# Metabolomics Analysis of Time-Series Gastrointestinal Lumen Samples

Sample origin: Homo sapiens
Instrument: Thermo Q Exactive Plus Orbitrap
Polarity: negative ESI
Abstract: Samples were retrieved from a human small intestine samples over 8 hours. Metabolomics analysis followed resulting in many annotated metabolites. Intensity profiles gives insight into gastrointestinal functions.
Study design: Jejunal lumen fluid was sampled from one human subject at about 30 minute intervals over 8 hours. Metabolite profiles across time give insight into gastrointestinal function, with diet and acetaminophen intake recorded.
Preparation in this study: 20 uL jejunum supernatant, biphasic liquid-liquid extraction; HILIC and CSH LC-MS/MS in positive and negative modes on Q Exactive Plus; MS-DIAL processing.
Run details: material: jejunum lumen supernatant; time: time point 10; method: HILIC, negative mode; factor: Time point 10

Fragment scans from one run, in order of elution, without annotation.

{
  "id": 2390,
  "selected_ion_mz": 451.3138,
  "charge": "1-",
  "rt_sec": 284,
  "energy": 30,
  "peakList": [[451.314, 100], [389.314, 2], [104.127, 1], [77.031, 1], [76.027, 12], [75.026, 6], [74.023, 26]]
}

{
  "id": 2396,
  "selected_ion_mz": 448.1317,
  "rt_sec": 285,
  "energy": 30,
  "peakList": [[386.305, 7], [112.073, 3], [74.023, 100]]
}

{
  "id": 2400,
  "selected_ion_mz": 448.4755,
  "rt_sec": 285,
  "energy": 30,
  "peakList": [[386.305, 7], [112.073, 2], [74.023, 100]]
}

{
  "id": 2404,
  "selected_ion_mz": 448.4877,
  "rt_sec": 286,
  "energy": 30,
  "peakList": [[386.305, 7], [112.073, 3], [74.023, 100]]
}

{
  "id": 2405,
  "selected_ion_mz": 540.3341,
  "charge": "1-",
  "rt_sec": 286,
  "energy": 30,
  "peakList": [[540.334, 100], [210.885, 1], [160.862, 1], [129.994, 1], [76.068, 1], [60.037, 3], [57.920, 1]]
}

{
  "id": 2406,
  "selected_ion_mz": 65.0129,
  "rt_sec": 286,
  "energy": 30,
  "peakList": [[65.013, 100], [64.005, 2]]
}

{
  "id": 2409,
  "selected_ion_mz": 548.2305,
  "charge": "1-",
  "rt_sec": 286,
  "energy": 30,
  "peakList": [[548.229, 100], [504.212, 10], [484.214, 10], [376.815, 5], [277.000, 5], [162.837, 6], [156.922, 36], [155.938, 5], [116.927, 11], [115.919, 49], [100.932, 8], [99.924, 24], [72.992, 8], [64.945, 5]]
}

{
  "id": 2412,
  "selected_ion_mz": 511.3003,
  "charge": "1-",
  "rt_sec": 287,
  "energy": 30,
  "peakList": [[448.307, 6], [61.987, 100]]
}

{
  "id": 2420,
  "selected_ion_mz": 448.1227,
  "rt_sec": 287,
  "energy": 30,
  "peakList": [[386.305, 8], [112.073, 2], [74.023, 100]]
}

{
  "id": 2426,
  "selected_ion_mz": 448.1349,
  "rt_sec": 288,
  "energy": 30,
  "peakList": [[386.305, 7], [112.073, 3], [74.023, 100]]
}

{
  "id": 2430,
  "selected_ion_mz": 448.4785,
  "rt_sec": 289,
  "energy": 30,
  "peakList": [[386.305, 6], [112.073, 2], [74.023, 100]]
}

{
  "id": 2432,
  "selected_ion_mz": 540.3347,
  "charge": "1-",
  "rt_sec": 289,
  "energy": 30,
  "peakList": [[540.334, 100], [498.800, 1], [304.219, 1], [197.220, 3], [135.080, 1], [60.036, 3]]
}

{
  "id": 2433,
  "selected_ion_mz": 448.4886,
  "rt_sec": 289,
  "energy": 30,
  "peakList": [[386.304, 6], [112.073, 3], [74.023, 100]]
}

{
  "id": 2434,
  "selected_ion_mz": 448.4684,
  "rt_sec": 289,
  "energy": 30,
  "peakList": [[386.306, 6], [112.073, 4], [74.023, 100]]
}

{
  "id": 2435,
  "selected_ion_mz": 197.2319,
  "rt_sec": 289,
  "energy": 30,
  "peakList": [[178.904, 89], [146.690, 100], [70.601, 75]]
}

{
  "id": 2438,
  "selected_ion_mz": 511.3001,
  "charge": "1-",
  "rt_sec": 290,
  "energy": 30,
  "peakList": [[448.306, 3], [197.187, 11], [61.987, 100]]
}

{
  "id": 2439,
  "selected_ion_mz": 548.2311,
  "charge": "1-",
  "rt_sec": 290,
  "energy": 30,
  "peakList": [[548.231, 100], [504.212, 10], [484.212, 8], [299.010, 4], [202.168, 7], [200.952, 5], [156.922, 35], [128.927, 5], [116.927, 10], [115.919, 29], [100.932, 9], [99.924, 25], [72.991, 7], [68.906, 5]]
}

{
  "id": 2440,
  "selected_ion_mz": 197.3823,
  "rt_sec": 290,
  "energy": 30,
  "peakList": [[173.834, 87], [91.937, 82], [82.004, 100], [81.866, 88], [65.038, 88], [56.984, 79]]
}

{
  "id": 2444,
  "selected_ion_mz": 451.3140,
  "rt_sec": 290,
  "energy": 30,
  "peakList": [[451.314, 100], [389.316, 2], [387.307, 1], [197.771, 2], [76.027, 9], [75.026, 6], [74.023, 30]]
}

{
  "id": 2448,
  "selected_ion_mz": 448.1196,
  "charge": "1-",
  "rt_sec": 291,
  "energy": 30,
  "peakList": [[386.305, 7], [112.073, 3], [74.023, 100]]
}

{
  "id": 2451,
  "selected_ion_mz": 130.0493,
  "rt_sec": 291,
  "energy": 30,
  "peakList": [[107.344, 21], [88.039, 100], [80.478, 23], [66.471, 19], [50.924, 20]]
}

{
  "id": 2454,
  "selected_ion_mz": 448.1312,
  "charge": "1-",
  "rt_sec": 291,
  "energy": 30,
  "peakList": [[404.316, 2], [386.305, 7], [112.073, 3], [74.023, 100]]
}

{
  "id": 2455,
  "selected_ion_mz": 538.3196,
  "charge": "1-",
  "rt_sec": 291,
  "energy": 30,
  "peakList": [[538.319, 100], [225.843, 1], [146.974, 1]]
}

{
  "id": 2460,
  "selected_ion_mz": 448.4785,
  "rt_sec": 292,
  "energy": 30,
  "peakList": [[404.314, 3], [386.305, 7], [112.073, 2], [74.023, 100]]
}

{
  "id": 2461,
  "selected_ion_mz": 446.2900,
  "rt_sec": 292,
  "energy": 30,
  "peakList": [[446.289, 100], [74.023, 47]]
}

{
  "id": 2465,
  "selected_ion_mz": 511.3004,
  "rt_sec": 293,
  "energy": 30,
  "peakList": [[448.303, 12], [197.817, 6], [61.987, 100]]
}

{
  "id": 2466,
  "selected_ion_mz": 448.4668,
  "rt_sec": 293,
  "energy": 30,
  "peakList": [[404.315, 3], [386.305, 4], [112.073, 3], [74.023, 100]]
}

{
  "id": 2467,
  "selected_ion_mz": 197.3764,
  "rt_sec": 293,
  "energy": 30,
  "peakList": [[184.009, 93], [178.300, 100], [136.117, 80], [123.372, 88], [99.531, 91], [58.429, 78]]
}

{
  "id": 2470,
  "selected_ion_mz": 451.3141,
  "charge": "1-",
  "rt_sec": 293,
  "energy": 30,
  "peakList": [[451.314, 100], [405.313, 1], [197.769, 3], [76.027, 6], [75.026, 5], [74.023, 28]]
}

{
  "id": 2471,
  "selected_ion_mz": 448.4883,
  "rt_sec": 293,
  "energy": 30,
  "peakList": [[404.316, 5], [386.304, 4], [112.073, 3], [74.023, 100]]
}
